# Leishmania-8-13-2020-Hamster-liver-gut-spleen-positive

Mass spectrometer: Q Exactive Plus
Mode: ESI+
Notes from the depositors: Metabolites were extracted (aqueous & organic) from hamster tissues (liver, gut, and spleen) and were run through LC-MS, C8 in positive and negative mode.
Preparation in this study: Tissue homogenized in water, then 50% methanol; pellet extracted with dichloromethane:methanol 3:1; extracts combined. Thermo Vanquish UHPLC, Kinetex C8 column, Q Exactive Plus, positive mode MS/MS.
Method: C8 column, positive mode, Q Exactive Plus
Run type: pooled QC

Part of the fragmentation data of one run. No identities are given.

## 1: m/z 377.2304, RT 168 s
strong (>30%): 377.2288
medium (5-30%): 81.0703 84.0814 86.0968 91.0546
weak (<5%): 57.0705 70.0658 72.0813 79.0548 93.0704 117.0701 131.0854 184.0729 243.0871

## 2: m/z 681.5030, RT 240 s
strong (>30%): 681.5023
medium (5-30%): 57.0705 67.0549 69.0703 71.0860 81.0702 91.0545 313.0044 341.2082 341.3034 342.3078 592.6057 618.5175 653.4665
